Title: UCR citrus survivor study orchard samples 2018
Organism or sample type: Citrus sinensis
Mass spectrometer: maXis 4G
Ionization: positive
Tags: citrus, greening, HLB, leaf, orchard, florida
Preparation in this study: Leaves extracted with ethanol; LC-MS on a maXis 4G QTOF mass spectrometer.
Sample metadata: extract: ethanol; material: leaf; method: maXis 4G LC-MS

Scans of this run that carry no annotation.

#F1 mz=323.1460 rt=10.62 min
# Vs (>60%)
323.146
# S (25-60%)
239.069	281.077
# M (5-25%)
282.089	271.094	297.113	180.076	241.051	255.063	243.057	321.141	178.076	300.089	153.075	194.994	228.085	275.221	181.093

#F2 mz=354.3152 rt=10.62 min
# Vs (>60%)
331.300
# S (25-60%)
184.989	313.284	331.085	352.319	184.895	292.195	307.301	97.045	200.040
# M (5-25%)
111.062	151.021	308.886	220.804	189.052	102.041	213.047	273.095

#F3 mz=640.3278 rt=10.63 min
# Vs (>60%)
396.254	640.326	166.050
# S (25-60%)
203.070	397.256
# M (5-25%)
266.155	150.055	187.038	204.075	328.196	175.038	234.113
# W (<5%)
637.303	196.110	121.029	284.167	163.149

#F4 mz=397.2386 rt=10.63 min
# Vs (>60%)
397.238
# W (<5%)
395.309	395.167	334.181	395.208	266.120	349.184	121.048	178.956	364.211	279.190	83.084	374.203	313.030	95.085	135.045	201.192	209.073

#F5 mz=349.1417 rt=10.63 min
# Vs (>60%)
349.142
# M (5-25%)
259.100	206.092	347.152	237.107
# W (<5%)
258.044	79.052	85.061	105.067	259.038	268.947	342.038	116.970	163.108	86.095	245.146	95.082	254.075

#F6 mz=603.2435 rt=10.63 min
# Vs (>60%)
267.063
# M (5-25%)
268.067	601.419	313.048	221.153	345.242	281.078	349.143	603.245	600.505	329.266	346.246	81.071
# W (<5%)
265.088	95.084	349.241	241.044	313.278

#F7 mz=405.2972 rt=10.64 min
# Vs (>60%)
405.298
# M (5-25%)
335.128	403.185	211.021
# W (<5%)
173.108	403.330	185.120	393.339	213.053	243.060	403.109	192.972	187.159	260.165	199.135	239.991	123.041	290.187

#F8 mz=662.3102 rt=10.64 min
# Vs (>60%)
662.309	405.301	500.172	501.169
# S (25-60%)
660.427	212.009	256.096
# M (5-25%)
405.262	406.303	432.100	228.136	306.155	267.062	538.512	149.135	483.177	377.268	323.158

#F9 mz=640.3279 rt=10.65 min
# Vs (>60%)
396.254	640.328	166.049
# S (25-60%)
203.071	397.257
# M (5-25%)
121.028	150.054	175.036	161.132	234.113	328.187	204.074	187.039
# W (<5%)
398.255

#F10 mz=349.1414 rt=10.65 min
# Vs (>60%)
349.143
# M (5-25%)
230.084	224.990	347.268	203.034	175.007	257.132	339.174	81.032	165.087	245.082	291.156	148.118	180.081	347.179
# W (<5%)
89.061	119.085	321.144

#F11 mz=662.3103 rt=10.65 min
# Vs (>60%)
405.298
# S (25-60%)
406.301	662.309
# M (5-25%)
500.171	212.005	281.139	228.137	184.013	188.028	268.069	533.500	294.131	600.580	345.243	659.370
# W (<5%)
243.147	199.002	275.995

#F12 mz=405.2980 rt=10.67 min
# Vs (>60%)
405.300
# M (5-25%)
213.056	336.134
# W (<5%)
335.123	334.116	403.188	272.141	403.245	230.015	374.102	80.948	165.014	179.096	209.081	261.151	306.019	97.063	235.118

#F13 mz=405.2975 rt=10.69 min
# Vs (>60%)
405.295
# S (25-60%)
403.313	335.124
# M (5-25%)
213.054	403.149	199.004	143.051	403.192	336.131	166.091	206.835	144.051	81.030	163.101	163.153	243.172	284.120	334.118

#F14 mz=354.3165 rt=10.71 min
# Vs (>60%)
331.305	352.345	337.241
# S (25-60%)
118.072	223.090	103.058	133.023	93.036	288.934	194.078	113.074	137.056	83.053	175.047	314.296	95.089	157.109	195.102

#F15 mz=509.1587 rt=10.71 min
# Vs (>60%)
281.082	265.085	251.066
# S (25-60%)
507.407
# M (5-25%)
299.088	507.337	161.096	315.159	316.156	223.156	171.102	344.155	507.181	272.116	194.051	187.956	194.931	218.093

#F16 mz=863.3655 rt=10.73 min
# Vs (>60%)
213.054	635.287	575.269	863.366	636.294
# S (25-60%)
576.267	563.233
# M (5-25%)
589.248	637.297	547.223	475.213	603.263	487.217	503.242	624.246	193.121	226.942	535.235

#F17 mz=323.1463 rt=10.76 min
# Vs (>60%)
323.147	281.079
# S (25-60%)
297.112	239.072	282.078
# M (5-25%)
255.066	155.089	259.101	271.096	227.069	225.056	241.049	183.078	243.142	321.130	243.105	159.102	175.071

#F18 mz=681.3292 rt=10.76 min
# Vs (>60%)
635.289	636.288
# S (25-60%)
575.267	576.270
# M (5-25%)
679.324	572.327	258.070	577.271	327.151	472.219	227.149	501.200	381.208	576.023	162.147	369.151	83.084	470.166

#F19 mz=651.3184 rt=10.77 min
# Vs (>60%)
649.308	578.284
# S (25-60%)
651.313	422.250	345.252	522.425	159.139	548.245	461.204	447.214	475.216	147.117	636.278
# M (5-25%)
575.256	559.265	648.232	489.231	421.233

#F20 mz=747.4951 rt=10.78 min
# Vs (>60%)
747.500
# S (25-60%)
148.995	745.477
# M (5-25%)
621.494	167.013	119.090	133.099	325.116	309.292	150.006	219.047	136.120	620.480	600.504	617.526	625.516	455.258	467.244

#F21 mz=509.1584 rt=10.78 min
# Vs (>60%)
281.078
# S (25-60%)
251.068	282.073
# M (5-25%)
507.184	299.098	143.008	225.110	220.906	135.001	235.128	265.083	153.068	367.165	507.313	82.072	244.062	392.329	123.044

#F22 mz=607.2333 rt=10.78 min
# Vs (>60%)
349.141	605.280
# S (25-60%)
177.054	350.144
# M (5-25%)
347.247	365.158	485.251	490.155	193.137	285.133	346.248	253.121	342.154	444.223	308.183	461.228	605.469	290.069

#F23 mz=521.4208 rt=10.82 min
# Vs (>60%)
521.423
# M (5-25%)
265.083	519.339	281.080	266.078	185.059	95.085	235.077	241.180	293.125	236.149	80.949	275.079	337.123	460.370	128.075	386.243	490.108

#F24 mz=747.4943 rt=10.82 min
# Vs (>60%)
747.497	148.997
# S (25-60%)
745.480
# M (5-25%)
621.486	599.503	622.478	95.085	587.448	123.041	309.297	108.054	161.134	572.051	301.147	193.155	244.074	255.123	605.494

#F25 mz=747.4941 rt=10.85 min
# Vs (>60%)
747.498	148.999
# S (25-60%)
745.476
# M (5-25%)
621.490	599.498	619.474	587.479	622.481	83.081	293.131	498.282	131.091	465.237	637.487	589.490	185.066	92.056	205.030

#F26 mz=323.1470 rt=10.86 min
# Vs (>60%)
323.149
# S (25-60%)
281.075	239.071
# M (5-25%)
241.054	271.092	155.085	213.054	217.055	299.090	255.063	241.084	199.075	261.894	161.064	181.014	236.120	294.082	198.065

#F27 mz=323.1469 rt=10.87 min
# Vs (>60%)
323.149
# S (25-60%)
281.078	271.093
# M (5-25%)
239.075	297.111	193.085	166.080	259.095	241.045	241.084	255.061	256.076	215.069	261.780	209.097	149.062	156.960	239.118

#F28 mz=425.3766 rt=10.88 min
# Vs (>60%)
425.380
# S (25-60%)
205.197	219.214	109.102	217.198	269.226	95.087	119.087	161.130	123.118
# M (5-25%)
329.282	360.214	259.094	283.244	173.006	237.106	177.166	423.365

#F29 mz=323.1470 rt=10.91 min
# Vs (>60%)
323.150
# S (25-60%)
285.277	281.078
# M (5-25%)
267.266	239.068	271.098	213.052	241.048	321.144	297.110	183.079	81.068	235.115	95.083	229.049	294.080	259.097	256.271

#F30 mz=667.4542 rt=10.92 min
# Vs (>60%)
667.455
# M (5-25%)
333.203	335.257	345.235	349.149	317.209	665.351
# W (<5%)
389.243	665.445	665.506	665.274	663.473	538.516	334.204	477.224	353.149	81.031	347.158

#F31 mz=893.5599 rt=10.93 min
# Vs (>60%)
893.561
# S (25-60%)
605.365
# M (5-25%)
875.538	123.039	606.378	876.547	415.171	449.255	605.320	251.099	604.257	613.191	155.083	407.149	587.295	285.006	748.469	593.350

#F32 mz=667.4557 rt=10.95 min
# Vs (>60%)
667.455
# M (5-25%)
345.238	243.167	333.198	346.247	581.392	327.085	349.137	139.075	197.084	335.257	441.109	123.038	187.061	444.193	652.558	229.085	309.124

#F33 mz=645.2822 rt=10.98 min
# Vs (>60%)
645.285
# M (5-25%)
265.081	403.183	231.182	277.179	404.190	149.130	613.467	643.489	307.147	351.219	402.123
# W (<5%)
229.085	489.270	191.109	337.271	324.144	295.154

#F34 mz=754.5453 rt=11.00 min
# Vs (>60%)
754.545
# W (<5%)
195.100	385.247	211.981	500.320	625.530	252.183	508.409	184.076	506.723	229.054	626.530	157.093	538.105	214.016	250.169	315.223	594.138

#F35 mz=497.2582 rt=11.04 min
# Vs (>60%)
332.155	225.042	335.150	337.142	174.992	97.029	155.001
# S (25-60%)
85.030	279.087	313.277	335.260	267.101	145.050	170.993	495.384	109.027	309.163	95.087

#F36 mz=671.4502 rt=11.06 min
# Vs (>60%)
671.452
# S (25-60%)
668.460
# M (5-25%)
349.142	669.461	667.452	333.205	253.139	345.241	391.212	411.106	335.180	243.168	181.081	93.068	663.575	227.096	415.226	346.241

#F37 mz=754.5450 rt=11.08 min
# Vs (>60%)
754.546
# W (<5%)
500.314	751.532	183.046	501.320	625.527	752.534	496.483	266.160	426.270	752.019	337.163	447.967	467.289	592.487	634.505	133.103	599.508

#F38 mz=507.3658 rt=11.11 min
# Vs (>60%)
507.367
# S (25-60%)
281.078
# M (5-25%)
251.069	229.084	299.089	154.999	504.275	195.103	293.855	373.208	163.130	301.155	283.267	125.095	134.035	443.483	196.913	252.077

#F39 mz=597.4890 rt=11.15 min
# Vs (>60%)
597.486
# S (25-60%)
594.282	411.214	337.111
# M (5-25%)
289.027	595.296	281.080	150.872	245.137	379.063	595.417	551.353	123.041	200.001	152.069	293.141	335.207	525.473

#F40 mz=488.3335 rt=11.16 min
# Vs (>60%)
488.332	189.052
# S (25-60%)
259.098	371.853	314.883	418.377	206.974	206.192
# M (5-25%)
229.088	125.021	199.075	271.123	144.963	203.074	349.152	146.914	162.907	213.052

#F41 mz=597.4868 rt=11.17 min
# Vs (>60%)
597.491
# S (25-60%)
594.289	595.306
# M (5-25%)
259.089	595.396	243.182	595.468	354.190	109.099	207.166	170.032	263.243	340.349	559.509	240.035	296.173	298.076	376.047

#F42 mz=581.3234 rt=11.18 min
# Vs (>60%)
581.324
# M (5-25%)
265.082	339.236	350.149	239.090	550.290	189.057
# W (<5%)
211.092	204.154	349.137	282.138	281.138	337.169	409.289	444.993	237.151	294.179	305.145

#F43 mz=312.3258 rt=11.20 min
# Vs (>60%)
312.327
# M (5-25%)
257.080	187.041	102.088	215.072	310.285	251.078	215.120	275.080	81.068	149.127	203.032	237.111	255.257	256.075	291.703	247.963	279.149

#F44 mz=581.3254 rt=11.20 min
# Vs (>60%)
581.329
# M (5-25%)
349.135	265.084	327.153	578.452	321.242	165.051	253.105	209.085	163.110	477.323	272.070	391.165	333.249	218.044	272.134	506.394	271.058

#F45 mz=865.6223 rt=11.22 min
# Vs (>60%)
865.623
# M (5-25%)
643.291
# W (<5%)
644.293	561.295	621.289	622.325	861.661	863.483	821.464	217.028	362.191	559.339	377.149	169.087	393.152	153.124	187.148	701.249

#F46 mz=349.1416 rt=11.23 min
# Vs (>60%)
349.138
# M (5-25%)
179.146	101.063	245.180	347.266	287.915	250.082	123.041	81.070	189.040	266.047
# W (<5%)
313.163	180.078	149.130	245.087	185.062	184.885	249.114

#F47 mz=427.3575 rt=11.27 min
# Vs (>60%)
427.358
# M (5-25%)
425.212	83.086	157.100	138.067	157.082	425.378	99.001	175.109	209.124	198.966
# W (<5%)
123.079	173.127	256.182	286.169	320.885	123.118	257.222

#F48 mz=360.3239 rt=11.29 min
# Vs (>60%)
360.324
# M (5-25%)
93.070	202.900	90.971	125.045	158.967	184.857	183.023	358.358	80.947	319.224	127.146	260.004	293.974
# W (<5%)
327.048	326.072	161.129	299.139

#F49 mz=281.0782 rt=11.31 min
# Vs (>60%)
281.079
# M (5-25%)
164.055	126.104	183.098	167.182	114.091	125.140	111.115	102.969	279.121	124.996	238.223	221.118	266.261	87.043	125.052	259.907	132.078

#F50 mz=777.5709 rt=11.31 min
# Vs (>60%)
777.569
# M (5-25%)
335.153	337.282	615.508	338.272	225.043	339.293	184.989	437.211	150.096	617.504	337.161
# W (<5%)
81.074	141.059	196.070	355.075	217.053	337.178

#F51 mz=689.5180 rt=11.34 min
# Vs (>60%)
689.519
# W (<5%)
687.390	687.480	281.110	113.064	229.092	191.864	325.156	669.542	209.079	269.131	321.129	369.124	411.243	101.069	203.179	225.118	89.057

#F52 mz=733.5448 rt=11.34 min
# Vs (>60%)
733.544
# M (5-25%)
306.282	335.255
# W (<5%)
282.275	609.458	495.297	731.409	343.142	246.145	610.445	665.472	163.006	247.239	337.278	535.486	81.031	232.929	95.085

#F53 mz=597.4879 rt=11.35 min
# Vs (>60%)
597.488
# S (25-60%)
432.187	311.293
# M (5-25%)
123.119	121.102	595.238	595.356	346.982	121.062	288.054	272.061	80.059	357.191	317.117	460.254	95.085	109.100	174.143

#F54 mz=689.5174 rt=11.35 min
# Vs (>60%)
689.518
# W (<5%)
561.494	687.314	687.372	687.503	669.611	349.153	208.162	361.196	230.082	686.493	579.288	640.817	350.144	564.503	116.067	123.020	192.009

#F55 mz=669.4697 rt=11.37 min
# Vs (>60%)
669.469
# M (5-25%)
345.247	349.140	337.274	333.202	335.209	89.059
# W (<5%)
375.256	255.093	221.142	346.258	133.081	282.291	404.160	84.090	334.197	565.443	411.123

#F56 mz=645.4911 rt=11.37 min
# Vs (>60%)
645.492
# S (25-60%)
643.291
# M (5-25%)
643.450
# W (<5%)
345.243	333.200	218.996	172.107	346.248	342.073	235.133

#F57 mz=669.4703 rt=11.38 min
# Vs (>60%)
669.469
# S (25-60%)
345.241
# M (5-25%)
335.225	349.135	243.166	411.105	125.052	346.261	175.096
# W (<5%)
349.293	411.169	190.089	331.085	411.204	445.295	575.510	311.142	97.063

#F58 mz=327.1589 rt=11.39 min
# Vs (>60%)
327.160
# M (5-25%)
271.098	239.070	285.114	297.110	255.065	241.048	253.086
# W (<5%)
259.098	286.114	211.076	229.050	225.091	213.054	272.103	241.083	165.069	185.059

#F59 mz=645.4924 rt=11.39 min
# Vs (>60%)
645.493
# M (5-25%)
643.291
# W (<5%)
335.184	123.039	643.444	336.186	501.401	385.190	643.586	643.483

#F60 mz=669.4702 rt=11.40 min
# Vs (>60%)
669.473
# M (5-25%)
349.137	335.216	345.242	333.203	413.267	666.447	667.283	346.239	389.226	243.165	411.110	259.095	137.056	121.060	667.349	337.282	391.245

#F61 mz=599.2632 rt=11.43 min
# Vs (>60%)
599.266
# M (5-25%)
597.493
# W (<5%)
345.247	483.179	596.516	499.209	243.176	498.201	259.103	89.060	597.435	121.102	312.330	571.225	197.076	125.057	161.131	597.348

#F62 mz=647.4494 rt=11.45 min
# Vs (>60%)
647.452
# M (5-25%)
335.183	645.494	391.210	645.314
# W (<5%)
392.208	644.303	336.183	313.276	137.059	337.187	644.481	519.395	253.113	645.390	123.041	611.461	158.107

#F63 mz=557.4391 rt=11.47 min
# Vs (>60%)
557.439
# W (<5%)
135.115	537.459	327.151	179.107	246.123	435.260	297.169	484.389	166.048	248.017	496.255	164.998	555.263	80.945	377.237	200.926	253.098

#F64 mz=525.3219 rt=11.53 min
# Vs (>60%)
525.323
# M (5-25%)
265.090	523.300
# W (<5%)
183.040	522.591	463.374	157.984	485.366	139.074	281.069	83.048	235.131	366.266	250.194	224.876	296.131	269.206	254.822

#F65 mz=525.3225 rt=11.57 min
# Vs (>60%)
525.323
# W (<5%)
522.594	265.085	237.109	184.043	397.371	470.083	178.990	268.101	281.098	328.042	523.467	523.225	97.066	209.082	213.167	523.612	181.049

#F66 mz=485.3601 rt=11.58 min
# Vs (>60%)
485.362
# M (5-25%)
259.100	483.263	483.340
# W (<5%)
318.168	164.208	283.068	353.153	425.190	295.146	459.771	148.050	303.131	132.054	188.914	295.057	379.983	394.949

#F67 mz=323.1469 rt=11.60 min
# Vs (>60%)
323.145	281.082
# S (25-60%)
271.094	211.074	297.120	95.086
# M (5-25%)
321.207	123.038	241.050	213.055	299.094	155.086	255.067	99.046	216.078	227.070	179.070	220.869

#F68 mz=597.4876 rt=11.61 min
# Vs (>60%)
597.485	123.117
# S (25-60%)
581.457	133.102	321.253	149.097	335.261	311.295	79.048	210.086	559.282	594.269	595.303	148.119	302.037
# M (5-25%)
203.108	460.232	319.229

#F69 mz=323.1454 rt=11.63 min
# Vs (>60%)
323.148
# S (25-60%)
239.072	297.112
# M (5-25%)
281.076	241.049	183.080	168.053	285.117	203.025	309.117	93.069	121.104	185.058	153.072	81.068	231.063	238.877	271.110

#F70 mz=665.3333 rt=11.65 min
# Vs (>60%)
665.328	559.271
# S (25-60%)
619.295	587.269	560.280
# M (5-25%)
503.245	504.250	485.230	620.297	406.218	473.239	663.456	559.220	458.242	462.220	662.462	663.516	331.186

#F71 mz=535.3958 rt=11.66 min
# Vs (>60%)
535.396
# M (5-25%)
281.074	121.064	282.279	533.437	280.132	223.132	533.369	279.159	533.293	396.294	123.072	532.019	195.074	266.998	95.088	226.949	532.352

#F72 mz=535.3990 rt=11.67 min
# Vs (>60%)
535.397	281.083
# S (25-60%)
519.406	299.086
# M (5-25%)
235.031	371.079	185.141	272.054	181.080	189.126	330.990	533.260	138.064	282.064	151.144	95.084	93.068	115.073

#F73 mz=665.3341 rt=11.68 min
# Vs (>60%)
665.331
# S (25-60%)
559.267	560.274	620.294
# M (5-25%)
587.257	503.246	619.295	485.227	458.241	474.247	577.283	428.198	550.290	621.301	407.206	514.240	549.260	531.239

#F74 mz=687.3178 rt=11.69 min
# Vs (>60%)
687.314
# M (5-25%)
542.228	685.455	643.278	642.284	684.488	334.048	683.505	252.166	349.147	337.276	364.263	279.188	351.142	259.085	272.056	489.231	528.090
